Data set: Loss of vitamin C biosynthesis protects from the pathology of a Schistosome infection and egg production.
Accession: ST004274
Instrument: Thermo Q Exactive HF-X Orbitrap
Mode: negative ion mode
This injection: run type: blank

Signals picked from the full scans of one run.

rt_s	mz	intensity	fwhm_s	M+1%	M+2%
839	237.871	5.6e4	20	-	-
839	125.036	4.8e4	24	-	-
840	114.936	9.1e4	63	-	-
840	282.208	5.8e4	49	-	-
841	474.866	8.2e4	67	-	-
841	117.056	7.4e4	23	-	-
841	154.966	6.9e4	19	-	-
842	94.994	2.8e5	6	-	-
842	255.237	2.3e5	31	-	-
842	238.994	1.1e5	45	-	-
842	121.039	8.3e4	6	-	-
842	128.038	7.2e4	43	-	-
842	137.035	4.9e4	9	-	-
843	278.929	5.9e4	44	-	-
844	113.061	6.2e4	30	-	-
844	179.018	6.0e4	9	-	-
846	325.184	3.5e5	6	-	-
846	165.022	2.5e5	35	-	-
846	339.200	1.7e5	6	-	-
846	279.233	1.2e5	5	-	-
846	147.030	8.1e4	21	-	-
846	312.172	5.2e4	12	-	-
846	426.961	5.1e4	10	-	-
846	430.860	4.9e4	27	-	-
847	310.915	2.2e5	49	-	-
847	255.225	8.4e4	77	-	-
847	181.018	7.4e4	28	-	-
847	254.961	5.7e4	71	-	-
847	488.905	5.3e4	7	-	-
848	164.980	3.0e5	6	-	-
848	119.032	8.0e4	22	-	-
848	255.156	7.9e4	14	-	-
848	283.255	5.8e4	61	-	-
848	179.009	5.6e4	27	-	-
849	283.177	5.3e4	8	-	-
849	371.881	4.6e4	55	-	-
850	252.944	5.8e4	46	-	-
850	257.991	4.9e4	84	-	-
850	101.026	4.7e4	32	-	-
851	99.006	8.4e5	196	-	-
851	172.830	2.2e5	23	-	-
851	179.059	5.4e4	28	-	-
853	165.058	4.3e5	6	11	-
853	165.015	2.9e5	17	-	-
853	93.035	1.5e5	48	-	-
853	119.059	1.5e5	14	-	-
853	121.054	1.3e5	7	-	-
853	77.040	9.5e4	6	-	-
853	155.038	7.8e4	28	-	-
853	239.140	7.6e4	5	-	-
853	326.188	7.0e4	5	-	-
853	121.027	6.1e4	12	-	-
853	221.018	5.6e4	61	-	-
853	137.035	4.6e4	12	-	-
854	224.166	1.6e5	239	21	-
854	334.969	1.0e5	118	-	-
854	225.450	7.2e4	13	-	-
854	283.353	4.9e4	24	-	-
855	302.948	7.1e4	30	-	-
856	180.018	2.2e5	108	-	-
856	556.869	6.8e4	109	-	-
856	165.032	5.8e4	41	-	-
856	490.840	5.7e4	26	-	-
857	165.058	3.7e5	7	-	-
857	255.310	7.1e4	7	-	-
857	280.983	6.8e4	14	-	-
857	141.013	5.6e4	16	-	-
858	296.984	4.7e4	49	-	-
858	588.817	4.6e4	7	-	-
861	196.065	6.9e4	82	-	-
861	100.004	6.4e4	26	-	-
861	219.007	5.6e4	44	-	-
861	352.105	5.3e4	77	-	-
861	161.004	5.1e4	48	-	-
862	164.981	3.5e5	10	-	-
862	119.011	1.3e5	13	-	-
862	140.986	6.9e4	7	-	-
862	141.049	6.8e4	10	-	-
862	184.938	5.0e4	22	-	-
863	250.948	4.5e5	139	-	-
863	165.059	3.5e5	12	-	-
863	232.937	1.2e5	122	-	-
863	121.055	9.7e4	16	-	-
863	274.948	8.0e4	52	-	-
863	572.843	7.8e4	17	-	-
863	340.924	5.0e4	17	-	-
864	238.981	5.9e4	9	-	-
864	165.034	5.6e4	27	-	-
865	299.002	1.6e5	100	-	-
865	137.035	6.0e4	7	-	-
865	261.017	4.8e4	21	-	-
866	94.993	3.6e5	17	-	-
866	263.035	2.7e5	123	-	-
866	154.960	2.5e5	157	-	-
866	119.037	1.1e5	10	-	-
866	288.909	6.1e4	64	-	-
866	194.856	4.9e4	27	-	-
868	172.970	4.1e5	145	-	-
868	170.833	3.6e5	46	-	-
868	119.036	3.1e5	6	-	-
868	196.970	1.9e5	94	-	-
868	174.829	8.8e4	8	-	-
868	151.061	6.6e4	26	-	-
868	96.977	6.5e4	14	-	-
868	179.018	5.5e4	9	-	-
868	141.020	5.0e4	7	-	-
868	132.030	4.9e4	32	-	-
868	176.936	4.6e4	22	-	-
869	119.059	1.4e5	16	-	-
869	225.451	8.9e4	19	-	-
869	488.905	4.9e4	16	-	-
870	256.992	7.3e5	139	-	-
870	214.981	6.1e5	117	-	-
870	408.899	1.9e5	59	-	-
870	124.004	5.6e4	104	-	-
